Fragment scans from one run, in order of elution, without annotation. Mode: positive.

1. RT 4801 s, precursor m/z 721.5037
184.0630 (36), 397.3292 (15), 469.4501 (15), 573.4197 (14), 575.2520 (19), 595.3529 (14), 605.1819 (13), 626.7700 (11), 635.8456 (14), 636.6078 (29), 637.3131 (13), 639.3030 (22), 647.1884 (15), 661.4724 (100), 662.4323 (15), 663.4176 (70), 665.1379 (14), 679.5974 (13), 685.7458 (21), 702.9050 (60), 703.7545 (92), 704.6169 (41)

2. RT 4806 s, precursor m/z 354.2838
103.0175 (100), 175.0182 (51), 294.2915 (9), 336.3045 (25), 337.2463 (31)

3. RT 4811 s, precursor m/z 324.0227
222.9765 (43), 264.0031 (41), 264.9868 (100)

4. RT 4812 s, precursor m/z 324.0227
179.0143 (13), 180.0560 (15), 207.1361 (6), 209.0541 (11), 212.1063 (5), 235.1656 (10), 239.0255 (18), 262.2079 (5), 263.2469 (12), 264.0591 (74), 265.0832 (54), 266.0222 (17), 268.2520 (10), 277.2467 (12), 278.1812 (8), 280.1852 (9), 281.2153 (9), 282.1607 (13), 288.1672 (5), 305.3426 (54), 306.1960 (100), 307.2461 (31)

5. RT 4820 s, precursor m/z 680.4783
465.3819 (5), 537.3580 (7), 561.9457 (6), 575.1722 (7), 578.6246 (5), 595.3041 (19), 596.2345 (12), 598.2360 (7), 599.0411 (6), 604.6497 (6), 620.4072 (19), 621.4037 (16), 622.6863 (35), 623.6088 (14), 624.5289 (33), 635.2078 (6), 638.7711 (7), 644.6599 (8), 645.7914 (5), 662.5029 (100), 663.5145 (55), 672.2496 (6)

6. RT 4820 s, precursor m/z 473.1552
103.0749 (10), 104.9918 (15), 116.9674 (5), 123.0412 (4), 123.0797 (5), 185.0616 (4), 195.0358 (75), 237.0825 (46), 296.9394 (7), 325.1633 (5), 361.1566 (33), 417.2183 (100)

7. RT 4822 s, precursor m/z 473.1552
195.0034 (7), 237.0174 (100), 385.2765 (7), 388.1859 (6), 389.1485 (4), 390.9848 (7), 412.3642 (5), 413.1925 (9), 415.1527 (12), 417.2382 (58), 454.3564 (6), 455.3334 (30), 456.2428 (6)

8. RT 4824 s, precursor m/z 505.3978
333.2833 (4), 371.2902 (5), 416.4359 (4), 419.3920 (5), 423.1948 (16), 424.1364 (5), 429.4110 (5), 431.2975 (5), 443.4640 (7), 445.1403 (34), 445.9982 (5), 447.2321 (22), 448.1541 (7), 460.3972 (5), 461.4131 (5), 469.4816 (9), 486.4647 (5), 487.4371 (100), 488.4365 (25), 489.3455 (4), 496.2621 (5), 497.0150 (23)

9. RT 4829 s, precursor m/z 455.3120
219.1106 (7), 253.2682 (12), 261.1104 (7), 267.1493 (15), 281.1669 (7), 307.2843 (9), 315.2518 (17), 323.3377 (12), 325.2941 (19), 329.1999 (17), 359.1705 (13), 367.3734 (18), 370.1483 (18), 371.1891 (22), 373.1350 (26), 381.2635 (17), 395.1921 (70), 397.1765 (40), 413.3094 (12), 419.4921 (8), 437.3611 (100), 438.3243 (31)

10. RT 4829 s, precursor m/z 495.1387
259.0644 (100), 383.1398 (15), 439.2025 (53)

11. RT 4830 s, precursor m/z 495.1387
259.0277 (100), 383.1848 (7), 413.1837 (7), 435.3506 (9), 437.2247 (7), 439.2352 (88), 476.4255 (9), 477.4036 (23)

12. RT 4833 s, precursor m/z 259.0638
89.9076 (5), 139.0551 (5), 142.9303 (4), 151.0317 (6), 153.1637 (7), 163.2069 (4), 177.0684 (9), 181.1290 (8), 198.0886 (10), 199.1523 (22), 201.1390 (8), 203.0794 (9), 215.0663 (11), 216.1809 (9), 216.9843 (100), 217.7869 (7), 231.1402 (15), 240.2124 (13), 241.2076 (69), 242.1968 (19)

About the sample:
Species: Homo sapiens
Acquired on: LTQ Orbitrap Velos
Treatment: MERS-CoV delta35 mutant infection
Method: lipidomics, positive mode
Time: 3 hours
Material: Calu-3 2B4 cells
Project: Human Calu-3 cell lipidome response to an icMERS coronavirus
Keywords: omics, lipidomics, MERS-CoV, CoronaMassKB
